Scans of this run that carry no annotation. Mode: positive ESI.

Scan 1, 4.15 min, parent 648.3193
- mz=229.1581 ab=15
- mz=231.1190 ab=7
- mz=244.1311 ab=9
- mz=295.1165 ab=16
- mz=326.1749 ab=6
- mz=326.2143 ab=8
- mz=327.1992 ab=7
- mz=505.2564 ab=9
- mz=551.2606 ab=11
- mz=648.3126 ab=100

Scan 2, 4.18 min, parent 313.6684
- mz=86.0996 ab=14
- mz=116.0710 ab=100
- mz=117.0755 ab=10
- mz=183.1503 ab=15
- mz=206.0499 ab=7
- mz=211.1454 ab=11
- mz=273.1320 ab=77
- mz=277.2177 ab=9
- mz=301.1317 ab=99
- mz=302.1370 ab=16

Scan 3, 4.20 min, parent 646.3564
- mz=229.1578 ab=8
- mz=244.1289 ab=9
- mz=259.1790 ab=12
- mz=263.1426 ab=25
- mz=349.1894 ab=7
- mz=360.1452 ab=7
- mz=360.1931 ab=100
- mz=362.1999 ab=9
- mz=532.2714 ab=7
- mz=646.3630 ab=18

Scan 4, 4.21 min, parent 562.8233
- mz=171.1503 ab=99
- mz=199.1101 ab=55
- mz=199.1462 ab=76
- mz=217.1254 ab=65
- mz=227.0971 ab=42
- mz=229.1179 ab=63
- mz=229.1514 ab=90
- mz=245.1310 ab=78
- mz=247.1315 ab=64
- mz=344.1810 ab=100

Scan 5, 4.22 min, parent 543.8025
- mz=116.0721 ab=100
- mz=217.1374 ab=12
- mz=229.1579 ab=42
- mz=233.1413 ab=17
- mz=245.1277 ab=14
- mz=261.1355 ab=16
- mz=283.1055 ab=14
- mz=326.2053 ab=11
- mz=337.1615 ab=10
- mz=477.2562 ab=10

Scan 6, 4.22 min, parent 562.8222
- mz=118.0863 ab=62
- mz=213.0903 ab=35
- mz=229.1255 ab=44
- mz=229.1580 ab=75
- mz=230.1176 ab=100
- mz=244.1257 ab=38
- mz=246.1331 ab=38
- mz=344.1859 ab=96
- mz=427.2482 ab=33
- mz=472.2928 ab=37

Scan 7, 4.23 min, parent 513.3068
- mz=170.0665 ab=17
- mz=215.1378 ab=49
- mz=229.1587 ab=25
- mz=245.1155 ab=100
- mz=246.1116 ab=17
- mz=283.1780 ab=16
- mz=383.2255 ab=22
- mz=427.2627 ab=16
- mz=465.3148 ab=18
- mz=497.2819 ab=16

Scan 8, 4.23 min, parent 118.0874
- mz=91.0584 ab=17
- mz=118.0871 ab=100

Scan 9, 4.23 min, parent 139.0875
- mz=109.0768 ab=15
- mz=120.0396 ab=13
- mz=121.0744 ab=10
- mz=122.8832 ab=5
- mz=139.0914 ab=100

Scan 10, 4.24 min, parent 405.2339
- mz=130.0653 ab=38
- mz=226.1180 ab=20
- mz=227.1058 ab=48
- mz=229.1421 ab=27
- mz=230.1310 ab=23
- mz=239.1631 ab=20
- mz=244.1275 ab=100
- mz=245.1313 ab=25
- mz=370.2120 ab=34
- mz=371.2273 ab=20

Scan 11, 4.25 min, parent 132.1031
- mz=86.0950 ab=9
- mz=132.1043 ab=100

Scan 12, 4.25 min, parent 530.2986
- mz=116.0680 ab=26
- mz=127.0869 ab=15
- mz=174.0955 ab=13
- mz=183.1522 ab=16
- mz=185.1309 ab=15
- mz=229.1559 ab=100
- mz=230.1580 ab=13
- mz=299.1367 ab=15
- mz=528.2650 ab=14
- mz=530.2981 ab=55

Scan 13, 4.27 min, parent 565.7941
- mz=193.0990 ab=36
- mz=221.0919 ab=17
- mz=226.1190 ab=19
- mz=230.0727 ab=8
- mz=230.1165 ab=100
- mz=231.1121 ab=23
- mz=339.2044 ab=8
- mz=343.1789 ab=10
- mz=344.1845 ab=18
- mz=345.1892 ab=8

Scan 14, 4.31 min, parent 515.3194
- mz=95.0288 ab=30
- mz=116.0730 ab=80
- mz=148.0505 ab=54
- mz=215.1382 ab=56
- mz=227.1080 ab=27
- mz=229.1560 ab=27
- mz=245.1143 ab=100
- mz=301.1865 ab=28
- mz=342.1783 ab=59
- mz=383.2315 ab=33

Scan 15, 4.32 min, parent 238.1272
- mz=83.0893 ab=9
- mz=163.0740 ab=12
- mz=175.1367 ab=6
- mz=180.0824 ab=6
- mz=205.1253 ab=8
- mz=207.1066 ab=10
- mz=219.2128 ab=6
- mz=222.7610 ab=5
- mz=238.1268 ab=100

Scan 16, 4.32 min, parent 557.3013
- mz=217.1383 ab=9
- mz=229.1495 ab=11
- mz=245.1125 ab=100
- mz=259.1736 ab=9
- mz=280.1335 ab=9
- mz=287.1752 ab=18
- mz=342.1786 ab=9
- mz=360.1829 ab=28
- mz=361.1990 ab=14
- mz=455.2714 ab=11

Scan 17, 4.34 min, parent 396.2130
- mz=132.0993 ab=16
- mz=183.1431 ab=18
- mz=229.1535 ab=100
- mz=230.1527 ab=32
- mz=240.0492 ab=70
- mz=258.0692 ab=24
- mz=325.1395 ab=42
- mz=326.1448 ab=29
- mz=353.1158 ab=16
- mz=353.1462 ab=28

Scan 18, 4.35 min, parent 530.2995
- mz=200.0737 ab=43
- mz=229.1563 ab=100
- mz=242.1033 ab=15
- mz=244.1286 ab=16
- mz=260.1886 ab=12
- mz=299.1276 ab=18
- mz=300.1405 ab=23
- mz=367.2244 ab=13
- mz=380.1599 ab=15
- mz=530.2924 ab=32

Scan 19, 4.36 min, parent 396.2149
- mz=132.1033 ab=11
- mz=183.1174 ab=6
- mz=183.1475 ab=9
- mz=195.1151 ab=7
- mz=229.1570 ab=100
- mz=230.1456 ab=14
- mz=258.0607 ab=11
- mz=259.0567 ab=7
- mz=325.1413 ab=36
- mz=353.1407 ab=31

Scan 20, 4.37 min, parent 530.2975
- mz=116.0745 ab=11
- mz=206.0562 ab=24
- mz=229.1566 ab=100
- mz=230.1541 ab=17
- mz=231.1234 ab=14
- mz=241.1330 ab=9
- mz=255.1047 ab=10
- mz=273.1359 ab=13
- mz=398.1900 ab=8
- mz=530.2995 ab=17

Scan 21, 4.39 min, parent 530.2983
- mz=116.0730 ab=15
- mz=127.0836 ab=15
- mz=206.0610 ab=29
- mz=215.1451 ab=20
- mz=229.1549 ab=100
- mz=235.1247 ab=22
- mz=257.1339 ab=15
- mz=283.2044 ab=17
- mz=284.1024 ab=16
- mz=301.1298 ab=18

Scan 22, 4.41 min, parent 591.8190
- mz=170.0826 ab=11
- mz=197.1295 ab=9
- mz=245.1137 ab=100
- mz=246.1134 ab=15
- mz=310.1883 ab=9
- mz=342.1819 ab=10
- mz=352.1087 ab=8
- mz=356.1851 ab=8
- mz=472.3047 ab=7
- mz=583.3229 ab=8

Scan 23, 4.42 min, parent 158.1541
- mz=157.0947 ab=13
- mz=158.0183 ab=17
- mz=158.0553 ab=23
- mz=158.1013 ab=14
- mz=158.1563 ab=100

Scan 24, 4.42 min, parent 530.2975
- mz=130.0635 ab=25
- mz=183.0825 ab=23
- mz=211.0171 ab=25
- mz=229.1511 ab=79
- mz=236.1051 ab=27
- mz=258.1486 ab=27
- mz=344.1379 ab=24
- mz=373.1433 ab=30
- mz=383.1839 ab=25
- mz=530.2988 ab=100

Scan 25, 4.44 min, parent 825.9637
- mz=229.1524 ab=24
- mz=244.1305 ab=32
- mz=245.9040 ab=25
- mz=262.1247 ab=24
- mz=274.1223 ab=39
- mz=409.2434 ab=27
- mz=472.2422 ab=27
- mz=647.2036 ab=20
- mz=824.3209 ab=19
- mz=825.9739 ab=100

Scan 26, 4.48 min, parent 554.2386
- mz=116.0769 ab=8
- mz=244.1322 ab=9
- mz=246.1189 ab=9
- mz=264.1148 ab=44
- mz=265.1104 ab=12
- mz=292.1075 ab=100
- mz=293.1091 ab=28
- mz=309.1408 ab=6
- mz=326.2102 ab=9
- mz=360.1953 ab=7

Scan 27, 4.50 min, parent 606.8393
- mz=160.1113 ab=9
- mz=227.1029 ab=18
- mz=259.1844 ab=33
- mz=287.1758 ab=26
- mz=342.1867 ab=18
- mz=344.1835 ab=100
- mz=345.1793 ab=11
- mz=455.2721 ab=14
- mz=583.3229 ab=25
- mz=584.3420 ab=8

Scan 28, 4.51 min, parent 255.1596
- mz=80.9496 ab=12
- mz=96.0859 ab=18
- mz=137.0911 ab=20
- mz=144.1031 ab=15
- mz=167.0599 ab=32
- mz=195.1400 ab=100
- mz=196.1423 ab=17
- mz=197.1235 ab=29
- mz=209.1278 ab=21
- mz=255.1559 ab=25

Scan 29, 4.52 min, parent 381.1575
- mz=105.0350 ab=18
- mz=118.0848 ab=4
- mz=217.1444 ab=3
- mz=231.1238 ab=8
- mz=245.1286 ab=4
- mz=273.1331 ab=3
- mz=301.1157 ab=4
- mz=308.1680 ab=3
- mz=349.1446 ab=3
- mz=381.1555 ab=100

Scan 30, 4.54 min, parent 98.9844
- mz=98.9841 ab=100

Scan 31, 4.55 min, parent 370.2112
- mz=86.0968 ab=9
- mz=178.0650 ab=11
- mz=183.1564 ab=10
- mz=206.0571 ab=14
- mz=211.1437 ab=20
- mz=229.1565 ab=100
- mz=230.1593 ab=8
- mz=273.1347 ab=77
- mz=274.1385 ab=19
- mz=301.1297 ab=51

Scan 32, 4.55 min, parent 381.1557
- mz=187.1109 ab=13
- mz=217.0797 ab=8
- mz=227.1198 ab=9
- mz=229.1301 ab=8
- mz=229.1549 ab=9
- mz=251.1379 ab=9
- mz=273.1408 ab=12
- mz=280.1410 ab=7
- mz=302.1273 ab=8
- mz=381.1519 ab=100

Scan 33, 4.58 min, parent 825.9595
- mz=87.0308 ab=70
- mz=211.1492 ab=100
- mz=330.1757 ab=65
- mz=333.1422 ab=89
- mz=346.7632 ab=67
- mz=381.1035 ab=71
- mz=513.7274 ab=69
- mz=693.9515 ab=87
- mz=746.4012 ab=68
- mz=752.3972 ab=71

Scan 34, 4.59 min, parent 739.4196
- mz=183.1522 ab=27
- mz=229.1579 ab=38
- mz=236.1428 ab=48
- mz=264.1421 ab=33
- mz=344.1824 ab=100
- mz=346.1748 ab=29
- mz=387.1950 ab=28
- mz=417.1385 ab=26
- mz=541.2990 ab=27
- mz=739.4215 ab=25

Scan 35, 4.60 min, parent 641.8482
- mz=120.0637 ab=20
- mz=183.1129 ab=20
- mz=197.1258 ab=36
- mz=226.1235 ab=27
- mz=227.1083 ab=23
- mz=229.1598 ab=51
- mz=342.1878 ab=23
- mz=344.1925 ab=100
- mz=388.2310 ab=20
- mz=396.2444 ab=20

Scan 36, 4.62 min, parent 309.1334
- mz=80.9534 ab=10
- mz=165.1333 ab=14
- mz=168.9970 ab=9
- mz=211.1497 ab=14
- mz=244.1364 ab=11
- mz=247.2059 ab=12
- mz=260.1147 ab=11
- mz=275.2028 ab=13
- mz=305.8170 ab=10
- mz=309.1295 ab=100

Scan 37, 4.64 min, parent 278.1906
- mz=95.0911 ab=20
- mz=167.0845 ab=17
- mz=171.1412 ab=18
- mz=172.1481 ab=24
- mz=205.0883 ab=23
- mz=211.1495 ab=29
- mz=213.1214 ab=34
- mz=218.9788 ab=17
- mz=219.0850 ab=22
- mz=278.1946 ab=100

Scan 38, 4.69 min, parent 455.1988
- mz=102.0527 ab=23
- mz=218.0907 ab=17
- mz=229.1178 ab=19
- mz=239.1739 ab=19
- mz=243.0545 ab=17
- mz=280.1386 ab=100
- mz=285.0427 ab=19
- mz=308.1398 ab=18
- mz=428.2267 ab=20
- mz=455.1998 ab=24

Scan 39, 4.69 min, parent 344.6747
- mz=127.0215 ab=20
- mz=129.0907 ab=20
- mz=129.1050 ab=19
- mz=151.9576 ab=24
- mz=170.0969 ab=23
- mz=175.1112 ab=100
- mz=183.1503 ab=21
- mz=314.2126 ab=22
- mz=325.2535 ab=20
- mz=335.1554 ab=27

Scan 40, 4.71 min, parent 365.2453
- mz=118.0929 ab=44
- mz=132.1149 ab=62
- mz=151.0888 ab=62
- mz=183.1064 ab=52
- mz=197.0881 ab=100
- mz=229.1614 ab=45
- mz=232.1997 ab=46
- mz=245.1698 ab=43
- mz=250.0320 ab=51
- mz=305.1660 ab=60

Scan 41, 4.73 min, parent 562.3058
- mz=118.0894 ab=47
- mz=199.1441 ab=23
- mz=227.1071 ab=38
- mz=245.1296 ab=37
- mz=295.1685 ab=100
- mz=342.1853 ab=35
- mz=344.1492 ab=26
- mz=344.1842 ab=67
- mz=345.1928 ab=40
- mz=455.2461 ab=37

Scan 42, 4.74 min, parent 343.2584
- mz=112.0768 ab=38
- mz=116.0756 ab=22
- mz=129.1029 ab=25
- mz=154.1263 ab=14
- mz=155.1056 ab=14
- mz=175.1073 ab=61
- mz=229.1623 ab=31
- mz=325.2404 ab=31
- mz=341.2675 ab=15
- mz=343.2537 ab=100

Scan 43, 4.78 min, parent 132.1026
- mz=85.0672 ab=13
- mz=86.0952 ab=57
- mz=87.1009 ab=13
- mz=132.1041 ab=100

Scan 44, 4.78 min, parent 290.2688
- mz=111.0733 ab=17
- mz=116.0673 ab=18
- mz=123.0813 ab=15
- mz=220.0103 ab=17
- mz=223.1498 ab=15
- mz=235.1961 ab=11
- mz=242.2444 ab=20
- mz=273.1889 ab=13
- mz=278.9767 ab=12
- mz=290.2718 ab=100

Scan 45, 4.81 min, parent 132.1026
- mz=86.0959 ab=39
- mz=87.0931 ab=9
- mz=106.0272 ab=13
- mz=132.1040 ab=100

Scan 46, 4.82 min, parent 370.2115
- mz=86.1003 ab=14
- mz=132.1021 ab=10
- mz=183.1469 ab=10
- mz=188.0396 ab=8
- mz=206.0559 ab=7
- mz=229.1543 ab=100
- mz=230.1557 ab=20
- mz=231.1254 ab=7
- mz=273.1340 ab=36
- mz=301.1306 ab=16

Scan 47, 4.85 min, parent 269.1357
- mz=97.1015 ab=11
- mz=211.1408 ab=18
- mz=237.1856 ab=10
- mz=249.2653 ab=10
- mz=267.1289 ab=3
- mz=269.1354 ab=100

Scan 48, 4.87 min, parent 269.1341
- mz=124.0922 ab=9
- mz=132.1054 ab=15
- mz=136.0235 ab=12
- mz=186.9849 ab=9
- mz=226.1760 ab=3
- mz=229.0798 ab=11
- mz=229.2122 ab=14
- mz=241.1953 ab=6
- mz=251.1996 ab=18
- mz=269.1343 ab=100

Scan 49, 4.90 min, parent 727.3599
- mz=183.1468 ab=44
- mz=261.0801 ab=26
- mz=326.2049 ab=64
- mz=327.2106 ab=33
- mz=374.1641 ab=100
- mz=375.1730 ab=22
- mz=402.1585 ab=38
- mz=499.2185 ab=22
- mz=612.2966 ab=30
- mz=727.3608 ab=54

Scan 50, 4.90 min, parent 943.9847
- mz=147.0753 ab=28
- mz=382.3151 ab=31
- mz=421.3448 ab=47
- mz=439.3029 ab=29
- mz=439.3526 ab=100
- mz=455.1470 ab=29
- mz=490.2889 ab=31
- mz=616.4117 ab=38
- mz=941.4688 ab=29
- mz=943.9745 ab=94

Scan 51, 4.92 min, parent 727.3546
- mz=183.1469 ab=47
- mz=211.1461 ab=52
- mz=261.0814 ab=67
- mz=307.0840 ab=17
- mz=326.2036 ab=49
- mz=374.1607 ab=100
- mz=376.1693 ab=17
- mz=402.1658 ab=33
- mz=499.2118 ab=17
- mz=727.3586 ab=27

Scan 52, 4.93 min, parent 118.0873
- mz=100.0364 ab=8
- mz=100.0728 ab=13
- mz=100.1132 ab=6
- mz=118.0870 ab=100

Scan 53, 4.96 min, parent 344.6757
- mz=116.0713 ab=100
- mz=167.0607 ab=6
- mz=183.1535 ab=14
- mz=189.1721 ab=7
- mz=250.0601 ab=7
- mz=268.0738 ab=39
- mz=269.0798 ab=11
- mz=329.2151 ab=7
- mz=335.1535 ab=56
- mz=336.1614 ab=8

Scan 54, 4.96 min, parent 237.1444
- mz=200.0336 ab=13
- mz=215.0355 ab=26
- mz=237.1449 ab=100

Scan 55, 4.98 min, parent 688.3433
- mz=183.1502 ab=32
- mz=211.1456 ab=51
- mz=250.0663 ab=21
- mz=268.0723 ab=33
- mz=326.2101 ab=100
- mz=335.1477 ab=73
- mz=363.1463 ab=56
- mz=460.1949 ab=23
- mz=573.2718 ab=20
- mz=688.3525 ab=21

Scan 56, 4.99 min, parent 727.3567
- mz=183.1549 ab=37
- mz=211.1405 ab=34
- mz=261.0798 ab=48
- mz=279.0896 ab=29
- mz=326.2063 ab=100
- mz=374.1536 ab=89
- mz=375.1746 ab=43
- mz=402.1687 ab=33
- mz=612.2659 ab=26
- mz=727.3630 ab=27

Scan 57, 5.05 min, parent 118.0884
- mz=118.0546 ab=16
- mz=118.0762 ab=41
- mz=118.0896 ab=100

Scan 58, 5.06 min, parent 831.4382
- mz=205.0993 ab=38
- mz=231.0800 ab=100
- mz=286.1423 ab=38
- mz=302.1143 ab=77
- mz=333.1947 ab=96
- mz=417.1512 ab=58
- mz=432.2743 ab=27
- mz=530.2188 ab=39
- mz=531.2357 ab=33
- mz=827.9583 ab=35

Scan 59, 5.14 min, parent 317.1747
- mz=135.1134 ab=14
- mz=170.0609 ab=27
- mz=179.1765 ab=16
- mz=258.8336 ab=8
- mz=298.2447 ab=12
- mz=299.2686 ab=15
- mz=315.2894 ab=21
- mz=317.1765 ab=100

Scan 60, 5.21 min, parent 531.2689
- mz=118.0892 ab=6
- mz=119.0863 ab=100
- mz=120.0886 ab=9
- mz=133.0648 ab=6
- mz=263.1295 ab=25
- mz=281.1333 ab=6
- mz=397.1999 ab=9
- mz=411.1840 ab=7
- mz=415.2096 ab=5
- mz=531.2720 ab=24

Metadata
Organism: Staphylococcus epidermidis
Instrument: maXis
Study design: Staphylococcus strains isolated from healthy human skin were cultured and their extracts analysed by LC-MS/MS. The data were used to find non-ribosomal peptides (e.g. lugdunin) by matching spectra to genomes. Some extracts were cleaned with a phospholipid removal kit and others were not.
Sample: material: bacterial culture supernatant extract; extract: methanol; setting: healthy human skin isolate; medium: Tryptic Soy Broth
Data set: Staphylococcus healthy skin isolates
